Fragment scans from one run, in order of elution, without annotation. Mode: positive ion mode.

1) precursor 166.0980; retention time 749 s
| m/z | rel. int. |
|---|---|
| 80.9478 | 9 |
| 107.0600 | 5 |
| 107.9674 | 6 |
| 121.9680 | 6 |
| 124.0862 | 22 |
| 139.1222 | 7 |
| 148.0905 | 10 |
| 149.0852 | 4 |
| 166.0989 | 100 |

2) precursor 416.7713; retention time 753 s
| m/z | rel. int. |
|---|---|
| 80.9471 | 100 |
| 82.9459 | 13 |
| 90.9786 | 8 |
| 107.9667 | 3 |
| 144.9952 | 9 |
| 160.9713 | 6 |
| 162.9919 | 4 |
| 175.0367 | 7 |
| 184.8920 | 9 |
| 187.1064 | 7 |
| 189.0270 | 7 |
| 190.9041 | 7 |
| 192.1478 | 5 |
| 194.0386 | 7 |
| 205.0790 | 3 |
| 208.9022 | 8 |
| 224.9937 | 6 |
| 242.8441 | 10 |
| 246.8533 | 7 |
| 248.8574 | 11 |
| 260.8595 | 6 |
| 283.0628 | 9 |
| 298.3464 | 6 |
| 302.1433 | 7 |
| 328.1626 | 8 |
| 334.0748 | 8 |
| 356.1140 | 6 |
| 368.7685 | 7 |
| 415.2048 | 10 |

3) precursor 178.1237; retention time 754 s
| m/z | rel. int. |
|---|---|
| 119.0496 | 29 |
| 135.0295 | 14 |
| 137.9233 | 17 |
| 143.9570 | 5 |
| 178.1198 | 100 |

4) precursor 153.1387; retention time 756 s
| m/z | rel. int. |
|---|---|
| 111.0537 | 4 |
| 112.0861 | 4 |
| 122.0714 | 6 |
| 130.9942 | 4 |
| 153.1403 | 100 |

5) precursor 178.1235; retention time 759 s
| m/z | rel. int. |
|---|---|
| 119.0513 | 13 |
| 136.0880 | 25 |
| 153.9364 | 18 |
| 178.1242 | 100 |

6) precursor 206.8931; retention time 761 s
| m/z | rel. int. |
|---|---|
| 80.9471 | 100 |
| 123.0446 | 9 |
| 135.0984 | 13 |
| 148.0931 | 9 |
| 149.0580 | 12 |
| 149.1059 | 14 |
| 164.0838 | 8 |
| 165.1113 | 12 |
| 166.0947 | 8 |
| 179.9898 | 11 |
| 189.0919 | 7 |
| 190.1021 | 22 |
| 191.1025 | 11 |

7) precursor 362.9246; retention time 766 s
| m/z | rel. int. |
|---|---|
| 80.9520 | 31 |
| 90.9755 | 45 |
| 135.0047 | 14 |
| 138.9039 | 11 |
| 158.9628 | 57 |
| 159.9675 | 8 |
| 167.9245 | 9 |
| 184.8885 | 16 |
| 190.8952 | 7 |
| 196.8658 | 13 |
| 218.9163 | 7 |
| 219.1386 | 14 |
| 221.0197 | 11 |
| 224.0003 | 10 |
| 226.9513 | 100 |
| 227.9449 | 6 |
| 228.9571 | 11 |
| 247.1337 | 10 |
| 294.9338 | 10 |
| 296.0144 | 17 |
| 296.8725 | 8 |
| 297.8644 | 10 |
| 301.7766 | 8 |
| 304.0009 | 11 |
| 317.0028 | 15 |
| 325.0615 | 9 |
| 327.2805 | 6 |
| 360.9412 | 12 |
| 361.1452 | 23 |
| 361.1918 | 9 |

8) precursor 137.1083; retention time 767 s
| m/z | rel. int. |
|---|---|
| 80.9495 | 15 |
| 123.0702 | 7 |
| 137.1055 | 100 |

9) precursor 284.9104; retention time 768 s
| m/z | rel. int. |
|---|---|
| 80.9476 | 100 |
| 82.9452 | 18 |
| 90.9771 | 39 |
| 117.9538 | 11 |
| 158.9644 | 15 |
| 168.0395 | 18 |
| 170.0299 | 10 |
| 193.8735 | 16 |
| 199.9764 | 10 |
| 200.1204 | 12 |
| 201.7922 | 5 |
| 204.8705 | 11 |
| 208.1832 | 8 |
| 212.0952 | 14 |
| 216.9196 | 10 |
| 228.8944 | 21 |
| 230.8736 | 10 |
| 233.8985 | 8 |
| 235.8980 | 11 |
| 238.8818 | 25 |
| 240.1723 | 9 |
| 242.2911 | 12 |
| 243.8720 | 7 |
| 245.0824 | 10 |
| 245.8827 | 20 |
| 251.9152 | 11 |
| 261.9016 | 16 |
| 263.8976 | 17 |
| 264.9901 | 17 |
| 273.1084 | 7 |
| 279.8966 | 26 |
| 280.8851 | 12 |
| 283.2821 | 12 |

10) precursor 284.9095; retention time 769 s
| m/z | rel. int. |
|---|---|
| 80.9470 | 38 |
| 82.9438 | 13 |
| 90.9743 | 32 |
| 150.9379 | 11 |
| 158.9666 | 16 |
| 160.9938 | 6 |
| 168.0352 | 14 |
| 170.0250 | 5 |
| 191.9713 | 12 |
| 198.8586 | 8 |
| 200.9832 | 15 |
| 210.8812 | 9 |
| 216.9245 | 100 |
| 217.0821 | 17 |
| 217.9004 | 12 |
| 218.9270 | 28 |
| 220.8693 | 7 |
| 222.8672 | 8 |
| 225.8865 | 10 |
| 230.8940 | 8 |
| 231.8581 | 8 |
| 233.9069 | 10 |
| 238.8617 | 16 |
| 239.8820 | 25 |
| 242.2540 | 12 |
| 243.8605 | 11 |
| 243.8889 | 33 |
| 246.0758 | 16 |
| 251.9191 | 17 |
| 256.8905 | 16 |
| 257.8954 | 9 |
| 261.8969 | 83 |
| 267.9044 | 12 |
| 277.9158 | 14 |
| 279.9067 | 54 |
| 283.1547 | 25 |

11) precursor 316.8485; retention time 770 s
| m/z | rel. int. |
|---|---|
| 80.9482 | 100 |
| 82.9438 | 19 |
| 90.9790 | 38 |
| 107.9707 | 11 |
| 134.9985 | 16 |
| 141.0610 | 8 |
| 148.9351 | 26 |
| 158.9647 | 28 |
| 164.0831 | 14 |
| 176.0958 | 16 |
| 190.8984 | 17 |
| 190.9735 | 9 |
| 191.8866 | 10 |
| 233.1543 | 6 |
| 239.1550 | 9 |
| 245.9785 | 8 |
| 251.9096 | 12 |
| 256.2623 | 8 |
| 260.8178 | 7 |
| 260.9510 | 12 |
| 269.8665 | 9 |
| 278.0373 | 9 |
| 315.1660 | 5 |

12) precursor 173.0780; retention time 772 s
| m/z | rel. int. |
|---|---|
| 130.0637 | 18 |
| 173.0800 | 100 |

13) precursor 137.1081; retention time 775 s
| m/z | rel. int. |
|---|---|
| 80.9439 | 6 |
| 116.9702 | 7 |
| 121.0742 | 6 |
| 137.1053 | 100 |

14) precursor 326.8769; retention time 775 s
| m/z | rel. int. |
|---|---|
| 90.9761 | 100 |
| 115.9630 | 7 |
| 158.0167 | 10 |
| 158.9661 | 91 |
| 159.9666 | 6 |
| 176.9751 | 7 |
| 185.8906 | 6 |
| 194.8708 | 16 |
| 208.9175 | 7 |
| 210.8842 | 14 |
| 215.8940 | 8 |
| 216.9246 | 8 |
| 228.8914 | 6 |
| 230.8843 | 8 |
| 233.8980 | 10 |
| 234.9013 | 15 |
| 238.8769 | 7 |
| 243.8833 | 11 |
| 244.8510 | 7 |
| 251.9072 | 6 |
| 256.8199 | 7 |
| 256.8916 | 10 |
| 261.8948 | 21 |
| 263.8896 | 20 |
| 264.0244 | 10 |
| 266.9601 | 10 |
| 267.0495 | 8 |
| 279.9091 | 27 |
| 281.9078 | 18 |
| 284.8096 | 9 |
| 284.8915 | 6 |
| 284.9112 | 10 |
| 287.9979 | 7 |
| 289.1501 | 9 |
| 302.9182 | 6 |
| 305.9195 | 7 |

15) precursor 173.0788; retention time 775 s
| m/z | rel. int. |
|---|---|
| 80.9382 | 13 |
| 130.0587 | 26 |
| 149.9579 | 6 |
| 173.0790 | 100 |

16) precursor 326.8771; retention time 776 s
| m/z | rel. int. |
|---|---|
| 80.9417 | 10 |
| 90.9760 | 95 |
| 91.9821 | 6 |
| 101.0738 | 8 |
| 116.9705 | 7 |
| 134.9797 | 5 |
| 134.9988 | 6 |
| 158.9636 | 100 |
| 159.9654 | 11 |
| 184.8892 | 10 |
| 192.8710 | 6 |
| 198.8659 | 4 |
| 208.8768 | 10 |
| 208.9087 | 5 |
| 215.8879 | 4 |
| 218.9269 | 10 |
| 226.8776 | 6 |
| 233.8980 | 12 |
| 239.0262 | 7 |
| 240.8698 | 4 |
| 242.9895 | 6 |
| 256.8883 | 6 |
| 258.8123 | 4 |
| 261.8942 | 36 |
| 262.9018 | 6 |
| 263.8842 | 10 |
| 264.8656 | 6 |
| 266.8909 | 9 |
| 267.0590 | 27 |
| 270.1742 | 3 |
| 279.9025 | 22 |
| 281.8980 | 6 |
| 284.3082 | 12 |
| 285.8172 | 7 |
| 325.2677 | 4 |

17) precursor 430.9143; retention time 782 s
| m/z | rel. int. |
|---|---|
| 80.9502 | 14 |
| 83.0872 | 9 |
| 90.9772 | 34 |
| 104.0098 | 11 |
| 133.9908 | 10 |
| 158.9639 | 55 |
| 169.0424 | 11 |
| 173.0175 | 12 |
| 176.9753 | 9 |
| 190.0229 | 10 |
| 205.0616 | 10 |
| 208.8911 | 10 |
| 216.9251 | 18 |
| 218.0848 | 9 |
| 226.9509 | 100 |
| 226.9964 | 9 |
| 230.9637 | 14 |
| 258.8281 | 11 |
| 260.9291 | 11 |
| 264.8633 | 19 |
| 294.9240 | 12 |
| 298.0163 | 9 |
| 305.8228 | 12 |
| 311.2943 | 16 |
| 312.9788 | 9 |
| 315.9653 | 11 |
| 322.9731 | 11 |
| 328.2132 | 11 |
| 361.8018 | 11 |
| 362.9275 | 19 |
| 366.1060 | 12 |
| 376.0675 | 9 |
| 392.2865 | 10 |
| 428.3086 | 14 |
| 428.9862 | 9 |
| 429.3167 | 28 |

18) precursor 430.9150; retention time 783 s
| m/z | rel. int. |
|---|---|
| 80.9472 | 8 |
| 107.9660 | 11 |
| 122.1031 | 12 |
| 148.9362 | 12 |
| 153.0170 | 8 |
| 158.9640 | 31 |
| 165.0778 | 7 |
| 172.9315 | 11 |
| 184.8816 | 7 |
| 186.9115 | 7 |
| 193.0681 | 11 |
| 206.9084 | 11 |
| 216.9131 | 11 |
| 217.9361 | 21 |
| 226.9511 | 100 |
| 228.9832 | 8 |
| 229.9680 | 9 |
| 242.8457 | 8 |
| 252.8737 | 10 |
| 259.8920 | 11 |
| 264.8529 | 7 |
| 291.0225 | 9 |
| 292.9337 | 7 |
| 297.1334 | 13 |
| 311.0124 | 11 |
| 315.6648 | 15 |
| 356.9643 | 7 |
| 362.9172 | 18 |
| 363.9020 | 7 |
| 365.1321 | 11 |
| 369.1714 | 14 |
| 416.1917 | 10 |
| 428.2967 | 16 |
| 428.8506 | 7 |
| 429.2415 | 8 |
| 429.3168 | 9 |

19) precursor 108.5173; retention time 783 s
| m/z | rel. int. |
|---|---|
| 107.9664 | 39 |
| 108.0596 | 19 |
| 108.0850 | 100 |

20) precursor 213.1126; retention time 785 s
| m/z | rel. int. |
|---|---|
| 111.1099 | 5 |
| 141.1206 | 4 |
| 173.0921 | 5 |
| 213.1114 | 100 |

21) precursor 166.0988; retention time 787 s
| m/z | rel. int. |
|---|---|
| 83.0601 | 8 |
| 110.0930 | 11 |
| 122.0906 | 8 |
| 124.0867 | 69 |
| 125.0776 | 9 |
| 136.0898 | 7 |
| 166.0970 | 100 |

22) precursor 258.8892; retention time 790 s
| m/z | rel. int. |
|---|---|
| 90.9767 | 100 |
| 95.1279 | 7 |
| 104.0077 | 10 |
| 107.9670 | 11 |
| 110.9922 | 11 |
| 172.0040 | 9 |
| 176.0855 | 18 |
| 190.9614 | 8 |
| 190.9790 | 11 |
| 194.0132 | 9 |
| 215.1364 | 6 |
| 217.0661 | 9 |
| 218.1452 | 7 |
| 234.9002 | 5 |
| 241.0972 | 8 |
| 257.1232 | 4 |

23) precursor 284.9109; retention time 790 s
| m/z | rel. int. |
|---|---|
| 80.9475 | 13 |
| 90.9499 | 6 |
| 90.9745 | 5 |
| 115.9606 | 7 |
| 116.9689 | 3 |
| 150.1230 | 12 |
| 151.0054 | 6 |
| 168.0301 | 4 |
| 170.0302 | 7 |
| 193.8707 | 5 |
| 200.1170 | 4 |
| 210.8810 | 3 |
| 215.8914 | 5 |
| 216.9221 | 100 |
| 217.9073 | 7 |
| 218.9188 | 9 |
| 223.9994 | 5 |
| 233.8979 | 6 |
| 238.9294 | 5 |
| 243.8792 | 5 |
| 251.9109 | 12 |
| 261.8982 | 26 |
| 262.8922 | 11 |
| 263.8969 | 18 |
| 279.9061 | 6 |
| 283.1777 | 17 |
| 283.2179 | 6 |
| 283.2690 | 6 |

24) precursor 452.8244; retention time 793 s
| m/z | rel. int. |
|---|---|
| 80.9475 | 70 |
| 82.9449 | 18 |
| 90.9763 | 47 |
| 134.9955 | 11 |
| 158.9630 | 24 |
| 185.8969 | 9 |
| 194.9382 | 9 |
| 200.8682 | 9 |
| 216.9225 | 100 |
| 218.9163 | 10 |
| 224.9783 | 12 |
| 226.9528 | 53 |
| 227.1590 | 10 |
| 227.8090 | 7 |
| 233.9220 | 14 |
| 239.1407 | 16 |
| 243.8430 | 9 |
| 243.9447 | 7 |
| 256.8212 | 7 |
| 274.1560 | 12 |
| 284.9075 | 14 |
| 285.9815 | 13 |
| 298.9826 | 11 |
| 314.9336 | 9 |
| 316.9694 | 8 |
| 319.3493 | 21 |
| 324.8232 | 8 |
| 348.9842 | 7 |
| 382.8771 | 8 |
| 382.9678 | 9 |
| 392.9067 | 9 |
| 419.0186 | 14 |
| 429.9470 | 9 |
| 433.0061 | 12 |
| 450.2504 | 10 |
| 451.3206 | 11 |

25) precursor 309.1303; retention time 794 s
| m/z | rel. int. |
|---|---|
| 80.9440 | 9 |
| 90.9778 | 12 |
| 98.9189 | 6 |
| 122.9768 | 11 |
| 131.0596 | 12 |
| 134.9993 | 7 |
| 140.9043 | 7 |
| 148.9422 | 14 |
| 158.9561 | 13 |
| 184.8870 | 14 |
| 186.8438 | 4 |
| 196.8609 | 10 |
| 205.0356 | 14 |
| 235.1409 | 8 |
| 242.8497 | 19 |
| 242.9138 | 10 |
| 250.0938 | 7 |
| 265.1358 | 7 |
| 307.1366 | 8 |
| 309.1304 | 100 |

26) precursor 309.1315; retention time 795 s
| m/z | rel. int. |
|---|---|
| 80.9488 | 16 |
| 82.9444 | 6 |
| 90.9797 | 21 |
| 134.9960 | 13 |
| 140.9056 | 9 |
| 158.9650 | 13 |
| 177.8250 | 7 |
| 181.0861 | 7 |
| 184.8837 | 7 |
| 187.1105 | 8 |
| 189.1158 | 9 |
| 193.1074 | 11 |
| 200.0032 | 8 |
| 242.0681 | 11 |
| 242.9315 | 8 |
| 247.8910 | 8 |
| 249.0730 | 11 |
| 277.1237 | 12 |
| 282.8396 | 9 |
| 288.1146 | 6 |
| 309.1310 | 100 |

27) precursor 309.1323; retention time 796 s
| m/z | rel. int. |
|---|---|
| 80.9481 | 18 |
| 82.9339 | 5 |
| 90.9768 | 8 |
| 140.9020 | 7 |
| 145.0577 | 6 |
| 157.0768 | 7 |
| 172.9649 | 6 |
| 174.0482 | 7 |
| 179.1711 | 8 |
| 184.8887 | 13 |
| 185.8863 | 7 |
| 219.9002 | 6 |
| 240.8981 | 8 |
| 243.9371 | 7 |
| 252.1217 | 9 |
| 258.9008 | 9 |
| 260.8647 | 7 |
| 264.1032 | 7 |
| 288.1096 | 9 |
| 309.1299 | 100 |

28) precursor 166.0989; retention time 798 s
| m/z | rel. int. |
|---|---|
| 109.0724 | 7 |
| 123.0883 | 9 |
| 124.0887 | 91 |
| 125.0833 | 9 |
| 141.0691 | 8 |
| 151.0051 | 10 |
| 151.1136 | 5 |
| 153.0613 | 6 |
| 166.0989 | 100 |

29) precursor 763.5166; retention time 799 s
| m/z | rel. int. |
|---|---|
| 85.9184 | 3 |
| 101.0469 | 2 |
| 101.0707 | 100 |
| 102.0742 | 17 |
| 102.1264 | 3 |
| 184.0826 | 3 |
| 216.9267 | 3 |
| 226.9515 | 8 |
| 382.9365 | 3 |
| 427.8527 | 3 |
| 537.0272 | 2 |
| 559.5254 | 5 |
| 563.5024 | 2 |
| 594.6615 | 2 |
| 763.5082 | 11 |

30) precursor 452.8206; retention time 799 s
| m/z | rel. int. |
|---|---|
| 80.9471 | 59 |
| 82.9464 | 10 |
| 138.9797 | 10 |
| 162.9780 | 12 |
| 184.8659 | 11 |
| 184.8907 | 8 |
| 190.9004 | 9 |
| 200.9519 | 14 |
| 216.9231 | 100 |
| 216.9632 | 14 |
| 218.8776 | 17 |
| 218.9183 | 22 |
| 219.0076 | 9 |
| 224.9369 | 9 |
| 226.9556 | 36 |
| 242.8502 | 13 |
| 243.1820 | 18 |
| 243.9475 | 11 |
| 258.9099 | 7 |
| 260.8061 | 12 |
| 284.8185 | 15 |
| 288.8722 | 9 |
| 290.9662 | 10 |
| 314.9777 | 14 |
| 320.8710 | 9 |
| 326.8261 | 9 |
| 344.7663 | 8 |
| 383.2595 | 10 |
| 386.9446 | 16 |
| 397.2328 | 10 |
| 400.9476 | 9 |
| 411.2509 | 13 |
| 412.9646 | 8 |
| 413.2583 | 8 |
| 428.9520 | 9 |
| 434.3503 | 8 |

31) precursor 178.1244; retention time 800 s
| m/z | rel. int. |
|---|---|
| 80.9381 | 4 |
| 90.9741 | 5 |
| 91.0560 | 9 |
| 119.0342 | 5 |
| 121.0756 | 4 |
| 136.1029 | 6 |
| 148.0878 | 6 |
| 151.0896 | 4 |
| 151.1258 | 6 |
| 178.1237 | 100 |

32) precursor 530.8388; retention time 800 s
| m/z | rel. int. |
|---|---|
| 90.9755 | 26 |
| 107.9680 | 13 |
| 134.9997 | 10 |
| 184.8867 | 8 |
| 192.9015 | 8 |
| 196.8449 | 9 |
| 196.8652 | 10 |
| 206.9016 | 13 |
| 208.8874 | 11 |
| 212.0863 | 11 |
| 226.9522 | 100 |
| 234.0951 | 9 |
| 242.8467 | 12 |
| 244.0795 | 8 |
| 256.9128 | 9 |
| 266.8498 | 8 |
| 287.0593 | 10 |
| 287.9691 | 10 |
| 292.9508 | 9 |
| 325.9559 | 12 |
| 353.7939 | 9 |
| 362.9141 | 11 |
| 367.7704 | 9 |
| 396.9897 | 9 |
| 399.0812 | 8 |
| 402.8477 | 20 |
| 404.9719 | 9 |
| 459.8445 | 12 |
| 465.7503 | 9 |
| 472.3717 | 16 |
| 485.3254 | 10 |
| 513.2476 | 9 |
| 516.6189 | 14 |
| 528.2391 | 9 |
| 529.3004 | 13 |
| 529.3217 | 14 |

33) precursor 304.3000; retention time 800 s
| m/z | rel. int. |
|---|---|
| 80.9475 | 12 |
| 90.9773 | 8 |
| 91.0538 | 8 |
| 138.9040 | 4 |
| 162.9927 | 8 |
| 190.0233 | 8 |
| 193.0599 | 5 |
| 212.2338 | 25 |
| 238.8750 | 6 |
| 245.0676 | 5 |
| 262.9987 | 7 |
| 264.9681 | 6 |
| 265.1193 | 8 |
| 284.8166 | 5 |
| 289.1432 | 6 |
| 302.3023 | 4 |
| 304.3025 | 100 |

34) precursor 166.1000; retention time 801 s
| m/z | rel. int. |
|---|---|
| 108.0433 | 4 |
| 119.9761 | 8 |
| 124.0863 | 48 |
| 125.0800 | 9 |
| 139.0788 | 5 |
| 148.0868 | 6 |
| 149.0866 | 3 |
| 151.1153 | 5 |
| 166.0996 | 100 |

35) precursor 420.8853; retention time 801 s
| m/z | rel. int. |
|---|---|
| 80.9471 | 33 |
| 82.9482 | 9 |
| 90.9755 | 18 |
| 108.8998 | 6 |
| 135.0016 | 6 |
| 147.0160 | 8 |
| 158.9630 | 29 |
| 184.8895 | 20 |
| 185.0667 | 4 |
| 191.0227 | 9 |
| 195.1104 | 7 |
| 216.9218 | 100 |
| 218.9158 | 15 |
| 226.9498 | 60 |
| 248.8647 | 8 |
| 250.8612 | 7 |
| 250.9189 | 6 |
| 254.8263 | 7 |
| 255.1281 | 6 |
| 258.9617 | 9 |
| 265.0027 | 7 |
| 282.8477 | 11 |
| 284.9742 | 9 |
| 285.0239 | 7 |
| 308.9157 | 7 |
| 312.8171 | 8 |
| 336.9895 | 6 |
| 352.8999 | 5 |
| 362.9318 | 5 |
| 375.9565 | 6 |
| 418.9425 | 5 |
| 419.2667 | 9 |

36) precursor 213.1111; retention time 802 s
| m/z | rel. int. |
|---|---|
| 130.0840 | 5 |
| 145.0814 | 4 |
| 155.1028 | 5 |
| 174.1025 | 8 |
| 181.9826 | 7 |
| 213.1135 | 100 |

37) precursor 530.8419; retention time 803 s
| m/z | rel. int. |
|---|---|
| 82.9441 | 9 |
| 90.9769 | 19 |
| 128.9557 | 8 |
| 132.9877 | 12 |
| 158.9636 | 28 |
| 162.9919 | 11 |
| 184.8886 | 27 |
| 188.1172 | 7 |
| 189.0493 | 11 |
| 206.8978 | 7 |
| 216.9320 | 22 |
| 226.9497 | 100 |
| 233.0472 | 10 |
| 233.8060 | 7 |
| 234.9947 | 9 |
| 243.9408 | 9 |
| 252.8695 | 8 |
| 252.9625 | 8 |
| 258.0099 | 10 |
| 268.0703 | 12 |
| 280.2690 | 10 |
| 299.1328 | 10 |
| 299.9742 | 8 |
| 324.0005 | 10 |
| 344.0230 | 11 |
| 348.8116 | 10 |
| 352.7971 | 10 |
| 362.8673 | 7 |
| 362.9353 | 14 |
| 363.1221 | 11 |
| 366.8590 | 10 |
| 420.7941 | 9 |
| 464.8571 | 7 |
| 489.8230 | 14 |
| 507.9999 | 8 |
| 528.8665 | 7 |

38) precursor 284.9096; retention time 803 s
| m/z | rel. int. |
|---|---|
| 80.9237 | 10 |
| 80.9488 | 49 |
| 90.9750 | 23 |
| 148.0329 | 9 |
| 148.9415 | 14 |
| 148.9795 | 10 |
| 158.9615 | 7 |
| 159.0910 | 10 |
| 168.0326 | 11 |
| 176.9748 | 9 |
| 204.0810 | 7 |
| 216.9243 | 100 |
| 217.9320 | 9 |
| 218.7571 | 7 |
| 218.9042 | 11 |
| 227.0273 | 12 |
| 228.9031 | 5 |
| 233.9034 | 10 |
| 244.8954 | 6 |
| 246.9058 | 6 |
| 253.9104 | 7 |
| 261.8848 | 14 |
| 262.8428 | 9 |
| 262.8914 | 15 |
| 263.8949 | 7 |
| 279.9068 | 5 |
| 281.9016 | 5 |
| 283.1541 | 8 |

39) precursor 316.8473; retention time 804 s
| m/z | rel. int. |
|---|---|
| 80.9482 | 100 |
| 82.9434 | 34 |
| 84.0759 | 11 |
| 90.9749 | 34 |
| 96.9216 | 7 |
| 107.9617 | 11 |
| 135.0052 | 15 |
| 148.9409 | 19 |
| 150.9340 | 10 |
| 158.9662 | 6 |
| 174.0119 | 9 |
| 182.8940 | 7 |
| 184.8883 | 8 |
| 189.0502 | 5 |
| 190.0615 | 11 |
| 190.8942 | 24 |
| 209.8818 | 9 |
| 246.9918 | 11 |
| 250.9204 | 9 |
| 250.9755 | 24 |
| 251.8636 | 10 |
| 269.8837 | 6 |
| 288.9052 | 11 |
| 295.8925 | 7 |
| 315.1097 | 11 |
| 315.2228 | 8 |

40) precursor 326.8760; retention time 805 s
| m/z | rel. int. |
|---|---|
| 87.9760 | 7 |
| 90.9187 | 4 |
| 90.9770 | 68 |
| 156.0089 | 4 |
| 158.9633 | 100 |
| 159.0528 | 3 |
| 172.9802 | 4 |
| 189.0552 | 6 |
| 190.8819 | 4 |
| 190.9090 | 5 |
| 192.8612 | 5 |
| 206.8942 | 7 |
| 208.8896 | 4 |
| 215.8831 | 3 |
| 216.9096 | 4 |
| 222.8631 | 5 |
| 230.0614 | 8 |
| 232.9095 | 4 |
| 241.0725 | 5 |
| 261.1213 | 3 |
| 261.8844 | 9 |
| 263.8916 | 8 |
| 267.1050 | 5 |
| 278.8998 | 4 |
| 279.0298 | 4 |
| 279.9157 | 15 |
| 281.8979 | 7 |
| 281.9678 | 4 |
| 283.9270 | 6 |
| 284.9104 | 6 |
| 285.9067 | 5 |
| 302.9142 | 4 |
| 325.0236 | 5 |
| 325.1003 | 6 |
| 325.1313 | 4 |
| 325.1779 | 3 |

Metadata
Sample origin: Mus musculus
Mass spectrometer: maXis
Study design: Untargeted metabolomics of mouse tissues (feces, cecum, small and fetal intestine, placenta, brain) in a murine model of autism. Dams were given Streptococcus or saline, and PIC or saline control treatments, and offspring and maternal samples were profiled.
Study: CalTech murine model autism study
Tags: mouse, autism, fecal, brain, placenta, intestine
